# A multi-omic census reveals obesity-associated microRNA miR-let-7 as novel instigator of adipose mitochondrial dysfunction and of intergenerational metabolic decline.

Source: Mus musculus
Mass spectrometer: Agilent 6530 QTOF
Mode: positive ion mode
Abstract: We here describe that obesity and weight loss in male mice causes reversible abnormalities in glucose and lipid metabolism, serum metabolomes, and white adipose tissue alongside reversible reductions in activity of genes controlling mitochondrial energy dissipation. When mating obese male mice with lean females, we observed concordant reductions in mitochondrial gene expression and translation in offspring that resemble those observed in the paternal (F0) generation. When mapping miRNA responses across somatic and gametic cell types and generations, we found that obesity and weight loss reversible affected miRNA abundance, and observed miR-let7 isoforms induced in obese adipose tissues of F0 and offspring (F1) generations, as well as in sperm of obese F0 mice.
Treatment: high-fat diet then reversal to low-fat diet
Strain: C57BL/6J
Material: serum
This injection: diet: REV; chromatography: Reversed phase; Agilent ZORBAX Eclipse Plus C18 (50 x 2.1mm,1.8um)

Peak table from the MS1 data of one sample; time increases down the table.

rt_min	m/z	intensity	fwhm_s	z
1.16	224.125	7.7e2	2	-
1.16	196.098	7.2e2	2	-
1.16	258.934	2.7e3	3	-
1.16	248.112	2.3e3	3	-
1.16	334.995	2.3e3	2	-
1.16	381.036	1.8e3	4	-
1.16	258.973	1.7e3	3	-
1.16	298.943	1.5e3	2	-
1.16	393.019	9.6e2	3	-
1.16	127.038	8.0e2	5	-
1.16	261.112	8.0e2	3	-
1.16	588.090	6.8e2	4	-
1.17	194.968	1.9e3	3	-
1.17	378.953	1.9e3	2	-
1.17	157.012	1.6e3	2	-
1.17	215.018	1.4e3	6	-
1.17	375.054	1.2e3	2	-
1.17	274.914	1.1e3	4	-
1.17	564.031	1.0e3	2	-
1.17	586.015	8.2e2	1	-
1.17	439.008	7.4e2	4	-
1.17	258.938	3.5e3	3	-
1.17	192.033	3.3e3	4	-
1.17	408.028	2.3e3	4	-
1.17	356.978	2.1e3	3	-
1.17	148.960	1.2e3	3	-
1.17	190.946	1.2e3	3	-
1.17	323.004	1.2e3	7	-
1.17	358.114	1.1e3	2	-
1.17	398.990	8.3e2	2	-
1.17	242.984	7.9e2	4	-
1.17	151.043	6.9e2	4	-
1.17	409.025	6.8e2	3	-
1.18	101.061	2.3e3	3	-
1.18	298.948	1.2e3	4	-
1.18	177.037	1.2e3	4	-
1.18	98.984	1.2e3	7	-
1.18	152.052	8.9e2	5	-
1.18	182.114	8.4e2	2	-
1.18	387.044	8.3e2	4	-
1.18	242.990	6.9e2	2	-
1.19	186.086	2.8e3	5	-
1.19	200.051	7.8e2	6	-
1.19	189.124	3.7e3	3	1
1.19	221.007	2.7e3	5	-
1.19	187.055	8.4e2	2	-
1.19	256.824	7.1e2	3	-
1.19	140.903	7.1e2	9	-
1.20	219.096	3.7e3	3	1
1.20	241.080	1.7e3	3	-
1.20	263.072	1.2e3	2	-
1.20	222.009	1.1e3	3	-
1.20	278.961	7.9e2	3	-
1.20	217.135	3.0e3	3	-
1.20	318.054	1.1e3	2	-
1.20	694.137	6.7e2	17	-
1.21	211.104	1.9e3	2	-
1.21	277.970	1.3e3	3	-
1.21	400.068	9.9e2	3	-
1.21	203.213	8.2e2	2	-
1.21	73.154	7.7e2	1	-
1.21	158.914	6.7e2	3	-
1.21	220.012	2.6e3	3	-
1.21	55.055	2.2e3	3	-
1.21	170.042	1.8e3	6	-
1.21	243.100	1.0e3	2	-
1.21	206.895	8.1e2	3	-
1.21	207.983	7.8e2	3	-
1.22	301.111	1.3e3	2	-
1.22	146.095	3.2e3	2	-
1.22	330.058	7.9e2	4	-
1.22	173.090	7.2e2	2	-
1.23	251.160	2.0e3	3	-
1.23	164.090	1.9e3	3	-
1.23	249.156	1.4e3	2	-
1.24	136.050	1.3e3	2	-
1.24	357.211	1.2e3	3	-
1.24	245.077	1.0e3	5	-
1.24	289.042	9.5e2	5	-
1.24	283.033	7.7e2	2	-
1.24	276.015	7.5e2	3	-
1.25	358.999	1.1e3	3	-
1.25	263.075	1.1e3	5	-
1.25	402.959	9.4e2	2	-
1.25	248.067	8.3e2	2	-
1.25	271.037	8.0e2	4	-
1.25	117.070	7.2e2	6	-
1.25	332.930	7.0e2	2	-
1.25	172.039	2.4e3	5	-
1.25	289.139	2.1e3	4	-
1.25	270.936	1.6e3	5	-
1.25	163.117	1.4e3	1	-
1.25	226.083	1.2e3	3	-
1.25	310.949	1.2e3	6	-
1.25	206.965	1.2e3	5	-
1.25	176.111	9.4e2	2	-
1.25	106.170	9.3e2	5	-
1.25	221.056	9.2e2	3	-
1.25	209.002	7.6e2	5	-
1.26	212.977	2.0e3	5	-
1.26	90.056	2.0e3	5	-
1.26	441.113	1.8e3	3	-
1.26	177.026	1.7e3	4	-
1.26	146.113	1.5e3	4	-
1.26	336.124	1.4e3	5	-
1.26	171.015	9.8e2	4	-
1.26	90.057	2.1e3	4	-
1.26	107.089	1.5e3	8	-
1.26	248.955	1.5e3	4	-
1.26	463.090	8.6e2	4	-
1.26	453.170	8.4e2	2	-
1.26	269.072	7.9e2	5	-
1.26	265.020	7.6e2	2	-
1.26	103.041	7.3e2	5	-
1.26	328.893	6.9e2	5	-
1.27	136.056	9.6e2	5	-
1.27	269.077	8.7e2	3	-
1.27	367.158	7.2e2	2	-
1.27	341.157	3.2e3	3	-
1.27	324.101	2.3e3	3	-
1.27	178.122	1.1e3	6	-
1.27	263.127	1.0e3	3	-
1.27	99.044	6.8e2	3	-
1.28	345.177	2.3e3	3	-
1.28	130.527	7.6e2	4	-
1.29	196.097	2.1e3	2	-
1.29	86.097	1.7e3	3	-
1.29	333.178	1.2e3	3	-
1.29	336.116	8.7e2	2	-
1.29	130.008	8.6e2	8	-
1.29	197.100	7.2e2	6	-
1.29	189.088	1.8e3	5	-
1.29	194.117	1.0e3	5	-
1.29	286.145	7.4e2	3	-
1.29	135.002	6.7e2	4	-
1.30	164.093	2.1e3	7	-
1.30	314.123	1.9e3	3	-
1.30	222.879	8.5e2	3	-
1.30	227.042	6.8e2	3	-
1.30	158.963	2.2e3	7	-
1.30	125.986	2.0e3	7	-
1.30	170.087	9.4e2	4	-
1.30	385.089	7.5e2	3	-
1.30	271.040	6.9e2	2	-
1.31	263.078	1.0e3	4	-
1.31	224.126	1.0e3	7	-
1.31	103.039	9.9e2	5	-
1.31	186.079	9.5e2	3	-
1.31	357.214	8.8e2	2	-
1.31	118.049	3.9e3	3	-
1.31	140.031	2.2e3	2	-
1.31	128.071	1.2e3	7	-
1.31	323.001	7.9e2	3	-
1.32	162.015	3.0e3	2	-
1.32	76.040	2.9e3	4	-
1.32	219.025	1.4e3	3	-
1.32	174.956	8.5e2	5	-
1.32	165.014	3.2e3	2	-
1.32	158.004	2.2e3	7	-
1.32	275.160	1.8e3	2	-
1.33	316.000	2.8e3	2	-
1.33	102.013	1.3e3	6	-
1.33	263.075	1.1e3	4	-
1.33	273.107	6.7e2	2	-
1.33	294.017	2.4e3	3	-
1.33	272.957	1.3e3	1	-
1.33	460.966	1.0e3	1	-
1.34	571.038	4.0e3	2	1
1.34	144.100	2.8e3	4	-
1.34	259.004	1.6e3	2	-
1.34	282.125	1.3e3	3	-
1.34	348.073	1.1e3	7	-
1.34	459.064	8.7e2	1	-
1.35	549.055	3.5e3	2	1
1.35	359.045	2.5e3	1	-
1.35	397.035	2.4e3	2	-
1.35	286.139	2.2e3	2	-
1.35	337.063	2.1e3	2	-
1.35	375.015	1.8e3	2	-
1.35	282.120	1.7e3	5	-
1.35	299.958	1.2e3	3	-
1.35	587.017	8.1e2	1	-
1.35	198.037	4.1e3	2	-
1.35	176.058	2.5e3	1	-
1.35	310.972	2.3e3	2	-
1.35	447.688	1.7e3	2	-
1.35	351.998	1.6e3	2	-
1.35	268.960	1.4e3	3	-
1.35	178.995	1.2e3	3	-
1.35	177.088	1.0e3	3	-
1.35	541.088	8.8e2	3	-
1.35	102.127	8.0e2	4	-
1.35	894.365	7.2e2	2	-
1.36	178.991	1.0e3	3	-
1.36	388.050	9.9e2	2	-
1.36	347.022	9.6e2	2	-
1.37	578.120	2.9e3	2	1
1.37	148.049	2.0e3	2	-
1.37	557.135	1.7e3	3	-
1.37	325.015	1.3e3	2	-
1.37	167.025	1.1e3	3	-
1.37	115.047	6.7e2	3	-
1.37	126.020	2.2e3	13	-
1.37	143.117	1.5e3	3	-
1.37	600.098	1.2e3	2	-
1.37	427.093	1.0e3	3	-
1.37	332.960	9.5e2	4	-
1.37	622.082	6.8e2	1	-
1.38	309.110	2.1e3	2	-
1.38	362.053	1.9e3	1	-
1.38	251.983	1.2e3	1	-
1.38	247.017	1.2e3	3	-
1.38	158.114	8.6e2	2	-
1.38	192.961	7.2e2	2	-
1.38	160.058	3.2e3	4	-
1.38	181.008	3.1e3	2	-
1.38	61.010	3.0e3	2	-
1.38	150.977	1.5e3	2	-
1.38	318.083	1.3e3	2	-
1.38	365.056	1.1e3	2	-
1.38	206.036	1.0e3	4	-
1.38	185.983	7.5e2	2	-
1.38	130.526	6.7e2	2	-
1.39	233.985	3.2e3	1	1
1.39	63.045	2.4e3	2	-
1.39	140.068	1.8e3	2	-
1.39	181.070	1.1e3	2	-
1.39	45.034	9.5e2	2	-
1.39	119.037	7.6e2	2	-
1.39	114.996	6.8e2	2	-
1.40	172.041	4.0e3	2	-
1.40	273.087	2.1e3	2	-
1.40	200.035	1.5e3	1	-
1.40	257.087	7.9e2	2	-
1.40	98.984	2.2e3	6	-
1.40	472.988	1.5e3	4	-
1.40	186.076	1.2e3	26	-
1.40	398.067	9.4e2	2	-
1.40	131.039	9.1e2	2	-
1.40	127.039	7.9e2	10	-
1.40	309.038	7.0e2	4	-
1.41	156.074	2.7e3	7	-
1.41	160.132	2.3e3	6	-
1.41	405.029	1.7e3	2	-
1.41	74.061	1.5e3	2	-
1.41	570.961	1.2e3	3	-
1.41	784.965	1.1e3	3	-
1.41	376.087	1.1e3	2	-
1.41	427.088	9.1e2	6	-
1.41	351.055	2.2e3	2	-
1.41	111.008	2.0e3	2	-
1.41	238.003	2.0e3	4	-
1.41	253.041	1.7e3	4	-
1.41	901.005	1.2e3	2	1
1.41	118.174	1.0e3	14	-
1.41	43.019	1.0e3	3	-
1.41	86.060	8.3e2	2	-
1.41	959.959	7.4e2	3	-
1.42	615.035	4.2e3	3	1
1.42	139.003	3.8e3	3	-
1.42	469.105	3.2e3	3	-
1.42	466.981	1.8e3	2	-
1.42	623.027	1.8e3	3	-
1.42	176.108	1.6e3	3	-
1.42	548.978	1.5e3	4	-
1.42	491.086	1.5e3	3	-
1.42	659.003	1.2e3	3	-
1.42	894.990	9.0e2	2	-
1.42	413.108	8.2e2	4	-
1.42	142.086	8.0e2	4	-
1.42	673.967	7.8e2	2	-
1.42	859.019	7.7e2	2	-
1.42	344.924	6.8e2	4	-
1.42	460.963	4.0e3	2	1
1.42	157.014	3.7e3	3	-
1.42	274.092	3.6e3	4	-
1.42	212.011	3.4e3	3	-
1.42	637.016	2.2e3	3	1
1.42	674.970	2.1e3	3	1
1.42	879.017	2.0e3	3	1
1.42	61.040	1.5e3	16	-
1.42	415.967	1.2e3	2	-
1.42	652.984	1.1e3	2	1
1.42	680.988	1.0e3	3	-
1.42	281.141	8.2e2	5	-
1.42	112.052	7.4e2	3	-
1.43	294.103	4.2e3	2	-
1.43	252.973	4.0e3	3	-
1.43	423.007	2.6e3	3	-
1.43	431.008	2.4e3	4	-
1.43	158.154	2.1e3	3	-
1.43	123.077	1.7e3	3	-
1.43	263.123	1.2e3	2	-
1.43	164.091	1.1e3	4	-
1.43	888.974	1.1e3	3	1
1.43	520.983	9.6e2	2	-
1.43	42.034	9.1e2	5	-
1.43	235.001	8.4e2	2	-
1.43	436.985	7.2e2	2	-
1.43	444.996	2.1e3	3	1
1.43	335.974	1.1e3	5	-
1.43	452.011	1.0e3	2	-
1.43	256.033	7.6e2	3	-
1.43	239.001	7.0e2	2	-
1.44	427.016	1.6e3	4	-
1.44	330.011	1.5e3	2	-
1.44	136.509	1.4e3	5	-
1.44	272.008	1.2e3	5	-
1.44	482.946	9.6e2	2	-
1.44	603.065	8.0e2	3	-
1.45	307.024	3.9e3	4	-
1.45	175.120	2.8e3	3	-
1.45	291.134	1.7e3	2	-
1.45	242.984	9.1e2	2	-
1.45	163.114	8.6e2	7	-
1.45	148.095	3.7e3	2	-
1.45	126.053	3.5e3	2	-
1.45	511.254	1.9e3	3	2
1.45	258.981	1.9e3	3	-
1.45	397.057	1.2e3	3	-
1.45	96.045	1.0e3	2	-
1.45	328.992	1.0e3	3	-
1.45	263.000	8.4e2	3	-
1.45	340.059	8.1e2	4	-
1.45	304.912	7.1e2	2	-
1.46	170.079	4.0e3	2	-
1.46	198.037	3.0e3	3	-
1.46	145.050	2.2e3	20	-
1.46	511.261	1.8e3	2	1
1.46	174.953	1.1e3	7	-
1.46	341.176	2.8e3	3	3
1.46	107.079	8.8e2	2	-
1.46	89.060	8.4e2	2	-
1.46	198.086	8.4e2	4	-
1.47	166.087	3.4e3	2	-
1.47	218.138	2.8e3	2	-
1.47	202.029	1.6e3	5	-
1.47	158.040	8.9e2	3	-
1.47	167.015	8.0e2	5	-
1.47	959.964	7.6e2	3	-
1.47	420.195	6.7e2	2	-
1.48	220.131	8.4e2	5	-
1.48	679.105	1.9e3	4	1
1.48	689.059	1.5e3	3	-
1.48	177.032	1.4e3	2	-
1.48	711.120	1.1e3	2	-
1.48	335.040	9.5e2	2	-
1.48	673.096	9.5e2	4	-
1.48	735.086	7.0e2	4	-
1.49	326.058	3.7e3	4	2
1.49	355.074	2.2e3	2	-
1.49	485.115	1.7e3	3	-
1.49	298.570	1.4e3	3	2
1.49	666.075	1.3e3	3	-
1.49	538.126	1.2e3	2	-
1.49	334.548	1.1e3	3	-
1.49	231.146	9.7e2	2	-
1.49	88.075	7.6e2	8	-
1.49	110.011	7.5e2	3	-
1.49	625.642	7.0e2	2	2
1.49	319.065	2.8e3	2	-
1.49	275.569	2.3e3	2	-
1.49	139.050	1.5e3	2	-
1.49	179.049	1.2e3	1	-
1.49	415.078	8.7e2	2	-
1.49	318.070	8.4e2	3	-
1.49	197.053	7.4e2	3	-
1.50	242.113	2.3e3	3	-
1.50	242.151	1.5e3	3	-
1.50	381.088	7.6e2	3	-
1.50	733.101	7.5e2	3	-
1.50	690.068	6.8e2	3	-
1.50	185.044	6.7e2	4	-
1.51	233.111	2.0e3	2	-
1.51	339.155	1.9e3	2	-
1.51	199.069	2.3e3	4	-
1.51	214.002	1.2e3	4	-
1.52	110.035	3.2e3	2	-
1.52	190.082	1.4e3	2	-
1.52	313.011	1.2e3	2	-
1.52	631.122	1.1e3	1	-
1.52	327.063	1.1e3	2	-
1.52	306.156	8.8e2	2	-
1.52	229.975	3.6e3	2	-
1.52	260.974	3.5e3	3	-
1.52	303.059	2.1e3	1	-
1.52	281.073	2.0e3	2	-
1.52	325.041	1.2e3	2	-
1.52	190.028	1.1e3	4	-
1.52	219.947	8.8e2	2	-
1.52	297.041	8.7e2	2	-
1.52	348.062	7.2e2	2	-
1.52	350.988	6.9e2	2	-
1.52	123.078	6.7e2	2	-
1.53	271.001	1.8e3	2	-
1.53	125.530	1.4e3	1	-
1.53	136.013	9.5e2	3	-
1.53	167.999	7.8e2	2	-
1.53	342.045	6.7e2	2	-
1.53	184.058	3.4e3	3	-
